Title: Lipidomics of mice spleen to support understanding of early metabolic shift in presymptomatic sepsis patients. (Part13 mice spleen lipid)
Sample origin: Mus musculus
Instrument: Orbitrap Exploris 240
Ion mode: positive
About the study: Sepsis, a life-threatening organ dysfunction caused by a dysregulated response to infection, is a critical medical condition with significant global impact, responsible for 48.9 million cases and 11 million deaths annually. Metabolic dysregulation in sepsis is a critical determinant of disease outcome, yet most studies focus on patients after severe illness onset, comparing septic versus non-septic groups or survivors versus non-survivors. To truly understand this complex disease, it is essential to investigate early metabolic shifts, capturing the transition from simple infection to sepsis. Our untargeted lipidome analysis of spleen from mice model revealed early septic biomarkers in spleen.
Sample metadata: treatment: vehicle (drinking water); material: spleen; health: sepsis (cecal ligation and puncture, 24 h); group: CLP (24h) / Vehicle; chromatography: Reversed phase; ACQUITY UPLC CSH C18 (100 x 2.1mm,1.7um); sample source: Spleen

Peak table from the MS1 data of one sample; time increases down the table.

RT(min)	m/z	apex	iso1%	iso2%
11.40	488.301	5.2e5	-	-
11.41	862.251	1.0e6	79	65
11.41	818.194	2.8e5	83	-
11.42	855.150	4.9e5	-	-
11.43	712.289	9.2e5	65	46
11.43	817.193	3.0e5	-	-
11.44	857.148	3.7e5	58	30
11.52	772.621	1.7e6	54	14
11.52	797.625	1.6e6	-	-
11.52	754.575	6.4e5	48	-
11.52	1058.256	1.8e5	102	97
11.55	864.648	2.3e5	54	-
11.57	798.630	4.3e5	-	-
11.59	984.237	5.9e5	88	85
11.61	822.637	5.0e5	-	-
11.61	987.236	3.1e5	57	22
11.65	774.253	2.7e5	79	-
11.66	766.612	2.3e5	51	-
11.67	823.641	2.9e5	27	-
11.70	1100.266	4.4e5	102	102
11.70	685.436	2.1e5	-	-
11.71	702.543	1.5e6	45	-
11.71	800.616	5.7e5	51	14
11.71	762.601	3.2e5	-	-
11.72	794.569	8.9e5	-	-
11.72	722.529	6.5e5	55	32
11.76	708.512	1.4e6	51	13
11.76	795.573	4.6e5	37	-
11.76	1072.234	3.3e5	100	91
11.78	1044.204	1.3e6	103	-
11.78	1048.201	5.1e5	43	16
11.79	770.569	1.6e6	50	14
11.79	780.590	3.7e5	55	11
11.81	1046.203	1.2e6	68	-
11.92	796.524	2.6e5	-	-
11.95	774.540	8.5e5	47	14
11.96	790.508	2.9e5	45	-
11.96	858.493	2.2e5	-	-
12.02	788.269	3.9e5	70	63
12.03	864.648	2.6e5	55	-
12.04	785.653	9.9e5	51	17
12.08	778.575	1.7e6	51	-
12.08	1041.299	4.1e5	101	-
12.08	728.559	3.4e5	-	-
12.09	988.235	8.4e5	43	12
12.09	1027.282	3.6e5	94	54
12.09	782.570	3.3e5	-	-
12.09	1006.167	2.7e5	-	-
12.09	704.559	2.2e5	53	-
12.10	1012.268	1.3e6	87	83
12.11	848.653	2.4e5	-	-
12.12	1040.299	4.9e5	-	-
12.12	1026.281	3.6e5	-	-
12.12	1005.166	3.1e5	-	-
12.13	1007.165	2.9e5	68	44
12.16	908.239	1.0e6	89	78
12.16	784.582	4.1e5	42	-
12.19	1072.234	3.2e5	-	-
12.20	1074.234	2.7e5	-	-
12.22	1100.266	6.4e5	103	104
12.23	1044.203	1.5e6	-	-
12.23	1073.235	3.2e5	-	-
12.23	1075.233	1.9e5	-	-
12.24	1045.204	1.6e6	97	62
12.25	612.219	3.3e5	-	-
12.27	740.265	6.2e5	69	51
12.29	610.221	8.5e5	60	-
12.29	1134.254	3.3e5	105	-
12.29	1190.315	2.1e5	103	-
12.39	836.257	1.9e5	-	-
12.44	834.259	2.7e5	76	-
12.50	729.563	3.3e5	-	-
12.50	938.282	2.2e5	87	85
12.50	756.582	2.0e5	-	-
12.53	728.559	7.3e5	-	-
12.53	668.263	7.0e5	66	46
12.53	655.470	3.1e5	37	-
12.53	639.496	2.9e5	43	-
12.53	350.892	2.1e5	-	-
12.54	920.330	1.7e6	85	74
12.54	754.575	1.6e6	50	-
12.54	934.329	5.4e5	85	61
12.54	833.651	4.9e5	51	-
12.54	634.541	3.6e5	51	-
12.54	1072.235	2.4e5	79	88
12.55	810.599	4.9e5	-	-
12.55	933.324	4.8e5	-	-
12.55	1047.203	3.2e5	72	-
12.55	814.679	2.9e5	-	-
12.55	299.062	2.6e5	-	-
12.55	203.086	2.0e5	-	-
12.56	1101.266	4.6e5	99	67
12.56	786.656	3.7e5	35	-
12.56	919.309	2.5e5	-	-
12.57	948.361	1.2e6	87	73
12.57	202.078	1.0e6	14	-
12.57	815.213	2.4e5	-	-
12.58	817.213	2.1e5	-	-
12.58	355.070	1.9e5	-	-
12.58	432.280	1.8e5	-	-
12.59	785.653	8.0e5	-	-
12.59	1100.265	4.2e5	-	-
12.59	914.231	2.4e5	-	-
12.59	816.214	2.1e5	-	-
12.65	965.302	6.2e5	86	57
12.67	964.301	6.1e5	-	-
12.67	780.591	3.0e5	56	-
12.75	990.188	1.9e5	-	-
12.76	1026.283	6.4e5	-	-
12.76	821.278	2.1e5	-	-
12.77	1007.166	3.4e5	-	-
12.79	1013.269	1.4e6	-	-
12.79	818.279	7.2e5	74	63
12.79	989.240	6.8e5	35	-
12.79	1027.284	5.6e5	96	58
12.79	818.565	3.3e5	48	-
12.80	1015.267	7.3e5	57	29
12.80	741.195	7.2e5	68	55
12.80	718.295	4.9e5	34	15
12.80	665.535	1.9e5	-	-
12.81	660.552	2.3e5	-	-
12.91	567.554	2.3e5	21	-
12.92	864.648	6.7e5	53	-
12.94	588.533	2.8e5	43	-
12.94	639.640	2.2e5	43	-
12.95	566.551	5.6e5	-	-
12.95	548.540	3.0e5	46	-
12.99	838.633	4.3e5	63	-
13.05	1012.268	1.7e6	96	88
13.06	1005.167	6.4e5	90	88
13.06	990.186	4.5e5	-	-
13.06	989.188	4.1e5	-	-
13.07	1026.283	9.2e5	86	83
13.07	991.187	5.5e5	56	30
13.07	967.210	4.1e5	-	-
13.07	969.209	3.5e5	71	41
13.08	814.632	2.0e6	-	-
13.08	1049.206	2.4e5	-	-
13.08	1075.233	2.3e5	55	-
13.08	720.554	2.1e5	42	-
13.08	274.274	1.9e5	-	-
13.09	908.238	9.2e5	88	79
13.09	1073.236	3.9e5	-	-
13.09	1072.235	3.6e5	-	-
13.09	816.639	3.0e5	-	-
13.09	510.525	1.8e5	-	-
13.11	1138.251	3.4e5	-	-
13.11	638.572	2.6e5	38	-
13.11	672.411	1.8e5	-	-
13.12	610.541	1.5e6	45	-
13.12	615.496	1.3e6	35	-
13.12	631.470	6.5e5	49	15
13.12	739.550	2.1e5	-	-
13.12	1162.288	1.9e5	91	102
13.13	288.922	3.1e5	-	-
13.13	1194.313	2.3e5	-	-
13.13	1067.793	2.1e5	-	-
13.13	652.588	1.8e5	-	-
13.14	802.285	6.6e5	58	-
13.14	834.258	6.1e5	-	-
13.14	795.183	5.1e5	72	75
13.14	1256.187	3.7e5	-	-
13.14	752.560	3.2e5	-	-
13.14	759.567	3.1e5	-	-
13.14	685.436	2.9e5	-	-
13.14	753.560	2.6e5	-	-
13.14	624.237	2.3e5	-	-
13.14	1059.257	2.1e5	-	-
13.14	1067.541	2.0e5	-	-
13.15	824.652	1.6e6	50	-
13.15	801.587	6.5e5	-	-
13.15	389.397	5.8e5	-	-
13.15	652.146	5.3e5	-	-
13.17	438.379	5.7e5	-	-
13.18	815.636	1.1e6	-	-
13.18	745.548	1.0e6	-	-
13.19	767.563	2.0e6	-	-
13.19	1099.320	2.0e6	-	-
13.19	840.649	1.8e6	73	-
13.19	756.635	1.4e6	-	-
13.19	743.547	1.3e6	-	-
13.19	371.101	1.2e6	-	-
13.19	789.578	1.0e6	-	-
13.19	803.590	9.7e5	-	-
13.19	482.405	9.4e5	-	-
13.19	714.526	9.2e5	-	-
13.19	791.580	8.6e5	-	-
13.19	836.953	6.9e5	-	-
13.19	738.041	6.5e5	-	-
13.20	299.062	2.1e6	-	-
13.20	774.568	1.8e6	-	-
13.20	268.978	1.5e6	-	-
13.20	890.660	1.4e6	-	-
13.20	772.566	1.4e6	-	-
13.20	1191.317	1.4e6	-	-
13.20	823.604	1.3e6	-	-
13.20	783.576	1.2e6	-	-
13.20	285.009	1.2e6	-	-
13.20	799.588	1.1e6	-	-
13.20	268.081	1.1e6	-	-
